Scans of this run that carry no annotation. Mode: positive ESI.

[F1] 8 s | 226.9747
81.0709 ... 2.10%
90.9486 ... 2.97%
90.9781 ... 4.74%
95.0868 ... 4.71%
109.1024 ... 4.06%
113.9639 ... 100.00%
115.9642 ... 12.94%
121.1025 ... 3.68%
131.9742 ... 49.19%
133.9765 ... 6.82%
172.9535 ... 2.38%
203.9601 ... 2.78%

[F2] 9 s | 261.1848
84.9607 ... 2.85%
116.0538 ... 4.30%
118.0875 ... 8.14%
120.0987 ... 2.73%
149.0236 ... 27.03%
155.9759 ... 4.62%
205.1238 ... 5.60%
259.2029 ... 2.91%
261.1844 ... 100.00%

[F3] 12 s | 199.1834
81.0712 ... 25.78%
83.0860 ... 32.01%
85.0661 ... 18.33%
93.0713 ... 15.99%
95.0506 ... 23.49%
95.0871 ... 18.80%
97.1026 ... 21.74%
100.0771 ... 73.29%
107.0870 ... 20.21%
111.1184 ... 20.03%
114.0566 ... 22.94%
121.1028 ... 23.41%
140.0486 ... 22.68%
153.0928 ... 15.22%
163.1503 ... 21.86%
169.0518 ... 24.39%
181.0855 ... 28.44%
199.1810 ... 100.00%

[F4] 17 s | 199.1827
75.1007 ... 7.12%
81.0705 ... 27.61%
83.0862 ... 25.54%
93.0710 ... 8.59%
95.0506 ... 20.94%
95.0869 ... 19.80%
97.0660 ... 8.10%
97.1026 ... 15.52%
100.0761 ... 74.41%
107.0863 ... 6.77%
111.1179 ... 13.59%
114.0567 ... 22.96%
121.1024 ... 13.04%
139.0772 ... 5.59%
140.0476 ... 11.38%
169.0518 ... 16.38%
181.0883 ... 19.62%
199.1812 ... 100.00%

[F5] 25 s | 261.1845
116.0542 ... 3.55%
149.0235 ... 26.88%
150.0280 ... 2.40%
163.1126 ... 2.39%
205.1251 ... 9.26%
261.1846 ... 100.00%

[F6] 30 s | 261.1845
114.0961 ... 2.41%
120.8428 ... 2.44%
121.0294 ... 2.45%
149.0233 ... 19.67%
177.1328 ... 2.93%
205.1251 ... 10.83%
219.8350 ... 2.25%
261.1846 ... 100.00%

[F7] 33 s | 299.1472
84.9608 ... 3.97%
85.0296 ... 4.70%
95.0501 ... 7.73%
97.0297 ... 4.63%
99.0453 ... 9.41%
152.0567 ... 38.55%
153.0615 ... 4.20%
161.0204 ... 10.71%
166.0723 ... 33.33%
167.0726 ... 4.06%
169.0522 ... 11.51%
173.0126 ... 16.74%
191.0251 ... 17.75%
203.0031 ... 4.14%
221.0134 ... 4.67%
240.1254 ... 4.74%
267.8990 ... 4.35%
299.1515 ... 100.00%

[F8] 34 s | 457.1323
76.9318 ... 0.99%
89.0176 ... 0.98%
96.0593 ... 1.06%
120.0821 ... 2.34%
140.0682 ... 27.10%
141.0747 ... 1.20%
156.0784 ... 1.17%
166.0878 ... 1.82%
184.0742 ... 1.11%
219.0204 ... 1.37%
237.0299 ... 1.40%
241.1062 ... 2.22%
287.0637 ... 1.41%
385.2468 ... 1.29%
457.1309 ... 100.00%

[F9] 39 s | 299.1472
85.0296 ... 7.94%
87.0451 ... 2.56%
95.0504 ... 2.75%
97.0296 ... 2.62%
99.0453 ... 2.51%
109.0662 ... 3.02%
133.0871 ... 2.44%
137.0249 ... 2.33%
137.0612 ... 2.42%
151.0403 ... 2.52%
167.0713 ... 2.32%
169.0519 ... 10.38%
181.0519 ... 6.57%
205.0185 ... 2.20%
219.1247 ... 2.17%
253.8821 ... 2.20%
255.0552 ... 3.33%
299.1514 ... 100.00%

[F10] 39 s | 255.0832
81.0711 ... 15.08%
84.9608 ... 13.16%
89.0611 ... 17.04%
90.9490 ... 15.42%
95.0504 ... 16.48%
97.0663 ... 19.46%
99.0453 ... 14.59%
109.0658 ... 15.37%
111.0815 ... 13.22%
113.9652 ... 20.70%
140.0681 ... 100.00%
165.0908 ... 23.25%
187.0054 ... 27.12%
197.0459 ... 16.86%
215.0029 ... 16.58%
215.0619 ... 22.23%
233.0144 ... 12.56%
233.0731 ... 14.28%

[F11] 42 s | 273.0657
81.0712 ... 8.83%
86.0976 ... 5.30%
97.0053 ... 20.04%
99.0452 ... 5.87%
99.0820 ... 10.06%
113.0712 ... 9.46%
135.0221 ... 6.50%
151.0771 ... 6.02%
169.0859 ... 16.77%
177.0674 ... 100.00%
178.0709 ... 9.11%
195.0779 ... 15.20%
211.1441 ... 28.69%
215.0891 ... 14.55%
229.1217 ... 8.75%
239.1420 ... 5.57%
257.1491 ... 34.28%
273.0690 ... 57.23%

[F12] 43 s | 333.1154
85.0297 ... 3.16%
86.0978 ... 8.98%
97.0298 ... 2.07%
116.0717 ... 2.28%
137.0247 ... 3.03%
137.0615 ... 15.04%
139.0406 ... 1.91%
140.0697 ... 2.75%
149.0610 ... 5.71%
155.0337 ... 15.26%
167.0718 ... 5.23%
171.0665 ... 1.98%
175.0730 ... 2.45%
191.0624 ... 1.74%
203.0684 ... 1.67%
218.1400 ... 2.47%
245.0664 ... 2.56%
333.1148 ... 100.00%

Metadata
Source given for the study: environmental samples
Acquired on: Q Exactive
Study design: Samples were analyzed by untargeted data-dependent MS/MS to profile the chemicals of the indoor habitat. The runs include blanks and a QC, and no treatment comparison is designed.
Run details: setting: roommates apartment; material: surface swab; extract: 50% ethanol swab
Study: MS Human Habitat Group 4
MassIVE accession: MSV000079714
